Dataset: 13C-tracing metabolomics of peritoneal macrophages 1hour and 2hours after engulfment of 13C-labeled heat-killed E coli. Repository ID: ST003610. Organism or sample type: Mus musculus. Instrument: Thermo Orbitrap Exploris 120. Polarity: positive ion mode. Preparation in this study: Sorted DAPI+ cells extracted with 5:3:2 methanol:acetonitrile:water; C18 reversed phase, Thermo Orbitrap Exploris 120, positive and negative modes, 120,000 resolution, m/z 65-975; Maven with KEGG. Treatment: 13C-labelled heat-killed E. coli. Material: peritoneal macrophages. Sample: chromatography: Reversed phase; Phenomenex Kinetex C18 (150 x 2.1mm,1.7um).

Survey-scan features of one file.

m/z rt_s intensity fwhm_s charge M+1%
790.244 101 1.5e5 1 - -
677.782 101 1.3e5 1 - -
790.076 101 1.0e5 1 3 154
596.563 101 8.0e4 1 - -
293.700 101 7.8e4 1 - -
646.628 101 7.6e4 1 - -
706.083 101 7.3e4 1 - -
716.799 101 6.7e4 1 - -
707.798 101 6.7e4 1 - -
823.596 101 6.4e4 1 - -
376.203 101 6.1e4 1 - -
835.430 101 5.9e4 1 3 161
646.770 101 5.8e4 1 - -
823.428 101 5.3e4 1 - -
263.935 101 5.1e4 1 - -
252.678 101 4.8e4 1 - -
712.510 101 4.8e4 2 - -
707.512 101 4.3e4 2 - -
716.655 102 9.4e4 1 - -
716.370 102 8.4e4 1 - -
716.226 102 7.6e4 1 - -
835.597 102 7.5e4 1 3 86
705.941 102 7.5e4 1 - -
293.191 102 7.3e4 1 - -
290.189 102 6.9e4 1 - -
588.121 102 1.4e5 1 - -
705.343 102 1.3e5 1 - -
705.544 102 1.2e5 1 - -
587.954 102 1.1e5 1 3 85
705.143 102 6.4e4 1 - -
239.149 102 4.1e5 1 - -
280.129 102 2.7e5 1 - -
261.131 102 1.6e5 1 - -
229.155 102 1.3e5 1 - -
223.108 102 1.2e5 1 - -
519.503 102 7.2e4 1 - -
276.181 102 6.2e4 1 - -
399.206 102 6.1e4 1 3 51
188.071 103 9.6e5 1 - -
176.972 103 2.1e5 6 - -
441.788 103 2.0e5 1 2 54
146.118 103 1.4e5 1 - -
267.134 103 1.1e5 1 - -
734.703 103 9.1e4 1 - -
581.814 103 8.0e4 1 - -
295.129 103 7.6e4 1 - -
719.165 103 6.7e4 1 - -
519.252 103 6.4e4 1 2 63
275.110 103 6.2e4 1 - -
121.065 103 6.1e4 3 - -
445.443 103 5.5e4 1 - -
465.652 103 5.4e4 1 - -
556.551 103 5.3e4 1 - -
735.038 103 4.8e4 1 - -
294.861 103 6.0e5 1 3 65
186.956 103 4.3e5 6 - -
200.972 103 1.8e5 19 - -
237.123 103 1.3e5 1 - -
99.081 103 1.2e5 2 - -
128.951 103 1.1e5 7 - -
130.967 103 9.1e4 5 - -
148.977 103 8.1e4 4 - -
80.050 103 6.8e4 2 - -
718.964 103 5.7e4 1 - -
556.801 103 5.4e4 1 - -
176.013 103 5.2e4 3 - -
140.951 103 4.0e4 2 - -
231.170 103 2.8e5 2 - -
283.175 103 2.7e5 1 - -
199.988 103 2.5e5 9 - -
171.993 103 1.6e5 7 - -
280.186 103 1.2e5 1 3 69
305.157 103 1.2e5 1 - -
271.845 103 1.2e5 1 - -
599.391 103 9.4e4 1 1 35
115.076 103 7.6e4 4 - -
719.365 103 6.6e4 1 - -
82.065 103 4.7e4 2 - -
300.198 103 5.8e5 1 2 36
269.095 103 4.5e5 1 - -
201.008 103 3.4e5 5 1 9
314.181 103 9.3e4 1 - -
183.099 103 6.6e4 2 - -
319.136 103 6.0e4 2 - -
297.154 103 4.5e4 1 - -
217.998 103 4.0e4 2 - -
354.932 103 4.0e4 3 - -
713.203 104 9.4e5 1 3 112
713.704 104 6.5e5 1 - -
344.228 104 5.1e5 1 1 16
855.843 104 4.4e5 1 - -
855.643 104 3.8e5 1 - -
856.044 104 3.4e5 1 - -
611.747 104 1.9e5 1 - -
855.442 104 1.8e5 1 - -
856.445 104 1.7e5 1 - -
265.155 104 1.6e5 2 - -
295.165 104 1.1e5 2 - -
157.084 104 9.9e4 2 - -
135.102 104 9.4e4 1 - -
349.183 104 9.3e4 1 - -
229.137 104 7.4e4 2 - -
225.110 104 7.0e4 3 - -
143.107 104 4.9e4 2 - -
102.034 104 9.9e5 6 - -
830.625 104 5.6e5 1 - -
713.036 104 4.0e5 1 1 39
829.823 104 3.7e5 1 1 54
611.604 104 3.5e5 1 - -
611.461 104 2.4e5 1 - -
856.244 104 2.2e5 1 - -
611.891 104 2.1e5 1 - -
358.207 104 1.2e5 1 - -
350.207 104 1.2e5 1 - -
327.201 104 1.2e5 1 - -
180.102 104 9.8e4 1 - -
596.817 104 9.0e4 1 - -
219.019 104 6.5e4 3 - -
158.096 104 4.5e4 2 - -
830.024 104 7.7e5 1 1 13
692.355 104 7.4e5 2 - -
830.425 104 6.5e5 1 - -
691.687 104 5.0e5 1 1 36
690.360 104 2.3e5 1 - -
690.160 104 2.2e5 1 - -
332.871 104 1.8e5 1 3 41
690.561 104 1.6e5 1 - -
316.212 104 9.4e4 1 - -
155.003 104 5.2e4 3 - -
95.044 104 4.5e4 7 - -
245.186 104 4.8e5 2 - -
388.254 104 4.1e5 2 1 17
846.015 104 2.4e5 1 - -
808.999 104 2.3e5 1 - -
834.410 104 2.2e5 1 - -
845.813 104 2.1e5 1 - -
834.810 104 2.0e5 1 - -
834.610 104 2.0e5 1 - -
846.214 104 2.0e5 1 - -
809.399 104 1.4e5 1 - -
416.250 104 1.4e5 1 - -
846.416 104 1.4e5 1 - -
835.011 104 1.3e5 1 - -
845.614 104 1.3e5 1 1 58
835.210 104 9.1e4 1 - -
246.170 104 7.3e4 1 - -
544.537 104 6.9e4 1 - -
834.209 104 6.6e4 1 - -
432.280 105 3.0e5 1 - -
675.354 105 2.1e5 1 - -
808.598 105 1.1e5 1 - -
402.233 105 9.3e4 1 - -
202.043 105 8.8e4 1 - -
227.125 105 7.7e4 3 - -
476.307 105 2.6e5 1 - -
675.604 105 1.2e5 1 - -
357.215 105 3.1e5 1 - -
115.095 105 3.0e5 1 - -
158.003 105 2.0e5 8 - -
669.135 105 1.8e5 1 - -
164.143 105 6.3e4 4 - -
156.966 105 5.8e4 4 - -
279.170 106 3.4e5 2 - -
119.086 106 1.5e5 14 - -
520.333 106 1.4e5 1 - -
777.635 106 8.3e4 1 - -
182.962 106 6.5e4 5 - -
141.091 106 5.4e4 2 - -
118.086 106 2.5e5 36 - -
90.008 106 1.9e5 3 - -
172.977 106 1.0e5 11 - -
176.143 106 5.0e5 3 - -
782.703 106 2.7e5 2 - -
847.761 106 1.9e5 2 3 110
622.510 106 1.6e5 2 - -
203.085 106 1.5e5 9 - -
213.148 106 1.5e5 3 - -
726.796 106 1.5e5 2 - -
112.520 106 1.4e5 3 - -
169.977 106 1.3e5 12 - -
924.741 106 1.0e5 2 - -
152.995 106 8.4e4 2 - -
178.159 106 8.3e4 2 - -
189.148 106 6.6e5 2 - -
215.125 106 3.1e5 2 - -
847.844 106 2.6e5 2 - -
459.257 106 2.1e5 2 - -
253.141 106 1.9e5 2 - -
782.935 106 1.7e5 2 - -
343.212 106 1.5e5 21 - -
924.830 106 1.1e5 1 - -
154.967 106 1.1e5 9 - -
153.127 106 1.0e5 2 - -
710.611 106 9.2e4 1 - -
141.959 107 7.9e5 14 - -
211.130 107 6.5e5 2 - -
547.781 107 4.9e5 1 2 57
159.969 107 3.1e5 12 - -
782.780 107 2.7e5 1 - -
111.039 107 2.4e5 9 - -
782.625 107 2.3e5 2 - -
260.186 107 2.2e5 1 - -
848.010 107 1.6e5 3 - -
100.011 107 1.4e5 73 - -
727.010 107 1.3e5 2 - -
102.536 107 1.1e5 11 - -
191.001 107 1.0e5 10 - -
783.011 107 9.9e4 3 - -
190.159 107 7.8e4 3 - -
195.138 107 6.8e4 2 - -
151.035 107 6.1e4 11 - -
171.099 107 3.9e5 2 - -
239.175 107 2.6e5 3 - -
113.096 107 2.0e5 1 - -
125.986 107 1.8e5 9 - -
180.065 107 1.7e5 2 - -
126.972 107 1.4e5 11 - -
116.524 107 1.1e5 11 - -
108.518 107 9.9e4 11 - -
99.013 107 1.5e5 13 - -
141.114 107 2.5e5 12 - -
255.157 107 1.5e5 3 - -
183.988 107 8.0e4 6 - -
80.050 107 6.8e4 2 - -
90.008 108 2.3e5 2 - -
171.149 108 2.2e5 37 - -
112.520 108 1.7e5 2 - -
847.677 108 1.3e5 4 2 123
170.096 108 1.3e5 98 - -
283.263 108 1.1e5 32 - -
204.105 108 1.4e5 1 - -
167.999 108 1.4e5 12 - -
155.993 108 8.0e4 3 - -
99.014 108 5.5e5 15 - -
100.076 108 1.9e5 26 - -
345.227 108 1.9e5 2 - -
169.122 108 1.6e5 3 - -
214.141 108 1.5e5 2 - -
202.159 108 1.5e5 4 - -
200.996 108 1.2e5 9 - -
99.011 108 9.1e4 7 - -
90.008 109 2.7e5 2 - -
88.509 109 2.6e5 13 - -
385.220 109 2.3e5 3 - -
111.969 109 1.0e5 11 - -
744.681 109 9.1e4 3 - -
215.164 109 6.4e4 3 - -
140.951 109 6.2e4 9 - -
363.238 109 3.0e5 3 - -
225.146 109 6.6e4 2 - -
97.515 109 4.7e5 15 - -
195.993 109 3.3e5 16 - -
353.117 109 3.2e5 2 1 22
77.999 109 2.1e5 10 - -
185.154 109 1.6e5 3 - -
257.168 109 1.4e5 3 - -
194.115 109 1.1e5 2 - -
692.163 109 8.0e4 2 - -
169.086 109 7.6e4 4 - -
346.009 109 4.9e4 10 - -
143.107 109 4.2e4 1 - -
122.547 109 1.6e5 10 - -
309.127 109 1.4e5 1 - -
181.996 109 1.2e5 15 - -
172.133 109 8.4e4 2 - -
125.964 109 8.2e4 5 - -
241.180 109 7.9e4 4 - -
191.164 109 7.8e4 1 - -
204.175 109 7.1e4 4 - -
131.930 109 6.5e4 8 - -
108.023 109 6.0e4 13 - -
223.180 110 1.9e5 5 - -
184.485 110 1.3e5 14 - -
193.504 110 5.7e4 6 - -
125.530 110 4.3e4 3 - -
94.045 110 4.6e5 13 - -
174.953 110 1.7e5 11 - -
251.185 110 1.4e5 2 - -
419.264 110 7.7e4 2 - -
95.044 110 7.2e4 6 - -
133.975 110 6.7e4 9 - -
281.172 110 6.7e4 5 - -
157.989 110 5.3e4 7 - -
83.536 110 5.1e4 4 - -
259.190 110 4.6e4 3 - -
269.172 110 4.2e4 1 - -
247.468 110 4.2e4 4 - -
172.956 110 4.6e5 12 - -
112.520 110 2.5e5 2 - -
273.167 110 2.4e5 2 - -
178.991 110 2.1e5 14 - -
235.094 110 1.1e5 4 - -
155.994 110 9.2e4 8 - -
196.017 110 5.6e4 6 - -
131.974 110 3.8e5 11 - -
303.058 110 1.9e5 12 - -
165.983 110 1.1e5 14 - -
97.065 110 6.7e4 3 - -
201.185 110 6.6e4 1 - -
328.915 110 4.8e4 5 - -
282.910 110 4.7e4 5 - -
285.131 110 4.3e4 3 - -
110.521 111 2.8e5 10 - -
137.133 111 1.3e5 3 - -
78.999 111 5.6e4 6 - -
139.018 111 4.6e4 5 - -
171.102 111 4.2e4 6 - -
271.151 111 4.2e4 2 - -
217.180 111 2.2e5 4 1 16
167.013 111 1.6e5 12 - -
202.126 111 6.0e4 4 - -
464.322 111 4.4e4 3 - -
441.246 111 4.5e5 4 1 24
90.009 111 2.5e5 8 - -
117.960 111 1.8e5 12 - -
401.253 111 1.5e5 2 1 24
152.995 111 1.3e5 8 - -
269.136 111 8.0e4 2 - -
405.285 111 7.6e4 1 - -
218.121 111 7.2e4 2 - -
271.115 111 6.2e4 3 - -
166.991 111 6.1e4 7 - -
217.957 111 4.9e4 6 - -
209.201 111 4.4e4 3 - -
198.149 111 4.1e4 1 - -
181.159 111 4.0e4 8 - -
98.014 111 1.4e5 15 - -
445.277 111 8.2e4 2 - -
423.295 111 7.7e4 2 - -
207.186 111 7.6e4 6 - -
119.536 111 7.1e4 11 - -
213.983 111 6.4e4 7 - -
339.142 111 5.2e4 2 - -
318.887 111 4.8e4 6 - -
157.122 111 4.6e4 14 - -
113.519 111 4.2e4 9 - -
80.037 111 3.9e4 2 - -
110.522 112 1.0e6 12 - -
158.986 112 2.3e5 11 - -
239.162 112 2.3e5 2 1 18
110.519 112 1.5e5 9 - -
68.994 112 1.5e5 13 - -
291.196 112 1.3e5 2 - -
187.133 112 1.0e5 2 - -
352.233 112 4.0e4 2 - -
199.169 112 5.1e5 3 1 14
119.014 112 2.3e5 14 - -
329.159 112 9.6e4 17 - -
309.206 112 7.3e4 4 - -
184.115 112 7.1e4 2 - -
128.107 112 6.9e4 4 - -
300.290 112 5.8e4 2 - -
160.984 112 4.7e4 8 - -
246.243 112 3.7e5 2 1 15
345.227 112 3.2e5 3 1 21
100.014 112 1.1e5 14 - -
287.889 112 6.8e4 6 - -
142.123 112 4.7e4 3 - -
133.033 112 4.4e4 4 - -
274.165 112 4.1e4 2 - -
109.023 113 6.7e5 11 - -
100.510 113 6.7e5 26 - -
130.522 113 2.3e5 11 - -
114.017 113 1.4e5 11 - -
180.990 113 1.1e5 12 - -
297.055 113 4.9e4 2 - -
91.009 113 4.9e4 8 - -
69.994 113 4.1e4 6 - -
92.504 113 4.0e4 8 - -
114.074 113 7.0e5 8 - -
145.122 113 4.2e5 1 - -
118.528 113 3.2e5 14 - -
130.533 113 3.0e5 12 - -
309.227 113 1.2e5 2 - -
331.209 113 9.7e4 2 - -
285.066 113 6.0e4 1 - -
167.107 113 5.9e4 10 - -
101.012 113 5.5e4 4 - -
310.162 113 5.4e4 8 - -
125.096 113 4.4e4 5 - -
185.115 113 9.8e5 2 1 9
156.991 113 5.4e5 11 - -
163.133 113 5.0e5 2 1 8
115.964 113 4.3e5 12 - -
107.071 113 1.0e5 2 - -
448.291 113 6.7e4 11 - -
91.006 113 5.1e4 8 - -
139.988 113 4.6e5 14 - -
112.520 113 2.8e5 10 - -
183.988 113 1.1e5 7 - -
313.237 113 1.0e5 3 - -
212.165 113 8.2e4 1 - -
252.973 113 6.8e4 8 - -
283.188 113 6.6e4 4 - -
360.274 113 4.6e4 2 - -
326.937 113 4.4e4 9 - -
530.324 113 4.0e4 5 - -
207.159 114 1.3e5 2 - -
132.035 114 1.1e5 9 - -
229.141 114 1.0e5 4 - -
